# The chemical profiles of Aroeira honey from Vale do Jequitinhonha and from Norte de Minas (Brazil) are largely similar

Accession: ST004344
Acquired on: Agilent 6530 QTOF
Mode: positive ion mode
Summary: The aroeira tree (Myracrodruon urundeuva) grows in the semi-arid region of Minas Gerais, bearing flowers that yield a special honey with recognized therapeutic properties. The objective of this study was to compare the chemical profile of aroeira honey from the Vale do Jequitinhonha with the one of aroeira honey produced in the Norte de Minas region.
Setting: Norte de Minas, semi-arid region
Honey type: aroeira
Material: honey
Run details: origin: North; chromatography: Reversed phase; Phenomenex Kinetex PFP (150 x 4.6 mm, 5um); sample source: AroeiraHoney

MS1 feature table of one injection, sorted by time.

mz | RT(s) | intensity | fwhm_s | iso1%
475.092 | 694 | 1.2e3 | 4 | -
132.075 | 694 | 1.2e3 | 13 | -
245.094 | 694 | 1.1e3 | 6 | -
311.006 | 694 | 1.1e3 | 9 | -
431.131 | 694 | 4.6e3 | 4 | -
171.093 | 694 | 2.7e3 | 6 | -
153.016 | 694 | 2.1e3 | 5 | -
365.098 | 694 | 1.9e3 | 14 | -
647.221 | 694 | 1.9e3 | 2 | -
231.045 | 694 | 1.8e3 | 4 | -
505.206 | 694 | 1.5e3 | 5 | -
433.133 | 694 | 1.3e3 | 4 | -
265.095 | 694 | 1.3e3 | 14 | -
253.131 | 694 | 1.2e3 | 6 | -
540.185 | 694 | 1.1e3 | 2 | -
524.207 | 694 | 1.1e3 | 2 | -
625.245 | 695 | 5.2e3 | 3 | 37
255.051 | 695 | 4.8e3 | 5 | -
603.265 | 695 | 4.6e3 | 3 | 34
249.035 | 695 | 3.9e3 | 6 | -
135.074 | 695 | 3.1e3 | 5 | -
252.102 | 695 | 2.9e3 | 5 | -
609.257 | 695 | 2.5e3 | 3 | 58
153.085 | 695 | 2.3e3 | 6 | -
157.115 | 695 | 2.0e3 | 6 | -
453.108 | 695 | 2.0e3 | 4 | -
213.074 | 695 | 1.9e3 | 8 | -
459.122 | 695 | 1.9e3 | 5 | -
443.159 | 695 | 1.6e3 | 5 | -
481.102 | 695 | 1.6e3 | 4 | -
111.085 | 695 | 1.5e3 | 22 | -
284.050 | 695 | 1.3e3 | 4 | -
371.096 | 695 | 1.2e3 | 4 | -
641.212 | 695 | 1.2e3 | 3 | -
279.082 | 695 | 1.2e3 | 6 | -
513.135 | 695 | 1.1e3 | 4 | -
193.064 | 695 | 5.2e3 | 5 | -
240.130 | 695 | 2.5e3 | 6 | -
407.117 | 695 | 2.5e3 | 6 | -
309.081 | 695 | 2.5e3 | 5 | -
325.030 | 695 | 1.8e3 | 6 | -
207.131 | 695 | 1.7e3 | 6 | -
301.193 | 695 | 1.5e3 | 3 | -
253.100 | 695 | 1.5e3 | 4 | -
419.152 | 695 | 1.5e3 | 4 | -
432.140 | 695 | 1.3e3 | 4 | -
281.128 | 695 | 1.3e3 | 7 | -
353.089 | 695 | 1.2e3 | 3 | -
404.152 | 695 | 1.2e3 | 7 | -
287.097 | 695 | 1.1e3 | 3 | -
185.110 | 696 | 3.4e3 | 6 | -
478.164 | 696 | 2.2e3 | 6 | -
245.024 | 696 | 1.8e3 | 3 | -
393.184 | 696 | 1.7e3 | 6 | -
361.140 | 696 | 1.4e3 | 10 | -
195.113 | 696 | 1.3e3 | 3 | -
287.143 | 696 | 1.2e3 | 6 | -
114.085 | 696 | 1.2e3 | 8 | -
151.067 | 696 | 1.1e3 | 13 | -
381.140 | 696 | 2.0e3 | 13 | -
165.048 | 696 | 1.6e3 | 7 | -
460.154 | 696 | 1.5e3 | 6 | -
116.969 | 696 | 1.3e3 | 23 | -
503.177 | 696 | 1.1e3 | 8 | -
242.937 | 697 | 4.8e3 | 38 | -
241.115 | 697 | 4.2e3 | 4 | -
259.116 | 697 | 2.0e3 | 9 | -
330.117 | 697 | 1.8e3 | 6 | -
236.156 | 697 | 1.7e3 | 6 | -
198.121 | 697 | 1.7e3 | 15 | -
361.107 | 697 | 1.6e3 | 5 | -
325.103 | 697 | 1.5e3 | 6 | -
477.819 | 697 | 1.3e3 | 49 | -
229.134 | 697 | 2.8e3 | 6 | -
118.080 | 697 | 2.6e3 | 29 | -
641.330 | 697 | 1.6e3 | 5 | -
281.091 | 697 | 1.3e3 | 7 | -
109.022 | 697 | 1.2e3 | 5 | -
319.108 | 697 | 1.1e3 | 3 | -
373.177 | 698 | 4.2e3 | 4 | -
265.016 | 698 | 1.7e3 | 25 | -
277.095 | 698 | 1.5e3 | 7 | -
375.134 | 698 | 1.1e3 | 3 | -
337.155 | 698 | 1.1e3 | 6 | -
149.050 | 698 | 2.8e3 | 8 | -
349.087 | 698 | 2.0e3 | 5 | -
381.080 | 698 | 1.2e3 | 7 | -
381.137 | 699 | 2.2e3 | 12 | -
528.216 | 699 | 1.8e3 | 4 | -
244.934 | 699 | 1.7e3 | 37 | -
269.092 | 699 | 1.6e3 | 7 | -
152.008 | 699 | 1.1e3 | 5 | -
268.058 | 699 | 2.3e3 | 15 | -
201.115 | 699 | 1.4e3 | 14 | -
223.124 | 700 | 4.3e3 | 6 | -
227.118 | 700 | 4.3e3 | 8 | -
191.097 | 700 | 2.9e3 | 7 | -
412.170 | 700 | 2.2e3 | 5 | 44
217.075 | 700 | 2.2e3 | 3 | -
346.174 | 700 | 1.5e3 | 5 | -
315.102 | 700 | 1.3e3 | 8 | -
384.190 | 700 | 1.2e3 | 9 | -
137.089 | 700 | 1.2e3 | 15 | -
261.097 | 701 | 4.9e3 | 6 | -
337.112 | 701 | 3.2e3 | 5 | -
245.070 | 701 | 1.7e3 | 5 | -
279.150 | 701 | 1.7e3 | 15 | -
223.087 | 701 | 1.4e3 | 13 | -
127.066 | 701 | 1.3e3 | 11 | -
261.123 | 701 | 1.2e3 | 7 | -
239.119 | 701 | 1.2e3 | 6 | -
121.045 | 701 | 5.2e3 | 24 | -
329.166 | 701 | 3.6e3 | 12 | 34
315.149 | 701 | 3.5e3 | 10 | 29
224.135 | 701 | 3.0e3 | 15 | -
121.023 | 701 | 3.0e3 | 4 | -
297.233 | 701 | 2.8e3 | 9 | -
537.249 | 701 | 2.6e3 | 5 | -
414.185 | 701 | 2.4e3 | 3 | -
133.094 | 701 | 2.3e3 | 5 | -
181.047 | 701 | 1.8e3 | 7 | -
313.162 | 701 | 1.7e3 | 6 | -
133.053 | 701 | 1.2e3 | 4 | -
243.114 | 702 | 2.3e3 | 8 | -
113.957 | 702 | 2.1e3 | 35 | -
352.094 | 702 | 1.3e3 | 17 | -
325.263 | 702 | 1.2e3 | 3 | -
415.193 | 702 | 1.2e3 | 4 | -
441.793 | 702 | 1.1e3 | 12 | -
406.211 | 702 | 2.8e3 | 5 | 60
100.950 | 702 | 2.4e3 | 18 | -
286.137 | 702 | 2.0e3 | 5 | -
395.158 | 702 | 1.4e3 | 8 | -
186.144 | 702 | 1.4e3 | 4 | -
432.183 | 702 | 1.3e3 | 5 | -
363.104 | 702 | 1.3e3 | 5 | -
240.128 | 702 | 1.2e3 | 5 | -
139.068 | 702 | 1.1e3 | 5 | -
241.134 | 702 | 1.1e3 | 7 | -
100.926 | 703 | 1.6e3 | 37 | -
136.106 | 703 | 1.5e3 | 14 | -
450.205 | 703 | 1.3e3 | 7 | -
109.066 | 703 | 1.2e3 | 2 | -
251.118 | 703 | 1.2e3 | 4 | -
373.176 | 703 | 5.1e3 | 4 | 34
393.291 | 703 | 3.6e3 | 13 | 29
318.118 | 703 | 2.8e3 | 4 | -
161.053 | 703 | 2.7e3 | 7 | -
446.166 | 703 | 1.9e3 | 7 | -
353.094 | 704 | 2.8e3 | 4 | 34
348.116 | 704 | 2.1e3 | 5 | -
129.095 | 704 | 2.0e3 | 37 | -
943.988 | 704 | 1.6e3 | 10 | -
279.106 | 704 | 1.6e3 | 9 | -
167.028 | 704 | 1.3e3 | 12 | -
368.062 | 704 | 1.1e3 | 22 | -
527.387 | 704 | 1.1e3 | 4 | -
455.177 | 704 | 3.0e3 | 16 | -
217.093 | 704 | 2.2e3 | 6 | -
334.141 | 704 | 2.2e3 | 4 | -
395.198 | 704 | 1.6e3 | 4 | -
383.119 | 704 | 1.2e3 | 4 | -
353.296 | 705 | 1.3e3 | 25 | -
247.124 | 705 | 1.3e3 | 6 | -
179.135 | 705 | 1.2e3 | 34 | -
410.145 | 705 | 3.1e3 | 4 | -
391.278 | 705 | 2.1e3 | 26 | -
144.074 | 705 | 2.0e3 | 4 | -
136.072 | 705 | 1.4e3 | 9 | -
253.134 | 705 | 1.2e3 | 6 | -
142.117 | 706 | 1.7e3 | 6 | -
307.106 | 706 | 1.6e3 | 17 | -
451.160 | 706 | 1.2e3 | 4 | -
456.182 | 706 | 1.1e3 | 6 | -
118.910 | 706 | 2.0e3 | 20 | -
396.130 | 706 | 1.5e3 | 2 | -
342.119 | 706 | 1.2e3 | 9 | -
143.057 | 706 | 1.2e3 | 25 | -
299.153 | 706 | 1.2e3 | 9 | -
114.085 | 706 | 1.1e3 | 15 | -
289.147 | 707 | 2.0e3 | 7 | -
331.166 | 707 | 1.7e3 | 12 | -
170.053 | 707 | 1.6e3 | 3 | -
352.090 | 707 | 1.5e3 | 6 | -
119.080 | 707 | 1.2e3 | 19 | -
298.137 | 707 | 1.1e3 | 4 | -
469.148 | 707 | 4.0e3 | 5 | 41
344.142 | 707 | 3.8e3 | 5 | -
194.988 | 707 | 2.6e3 | 3 | -
105.040 | 707 | 1.7e3 | 5 | -
303.138 | 707 | 1.4e3 | 11 | -
361.211 | 707 | 1.3e3 | 13 | -
179.063 | 707 | 1.3e3 | 14 | -
346.142 | 707 | 1.2e3 | 3 | -
236.053 | 707 | 1.2e3 | 4 | -
179.099 | 707 | 1.1e3 | 10 | -
505.201 | 707 | 1.1e3 | 4 | -
379.100 | 708 | 5.1e3 | 4 | 27
203.050 | 708 | 5.1e3 | 168 | -
249.035 | 708 | 4.1e3 | 5 | -
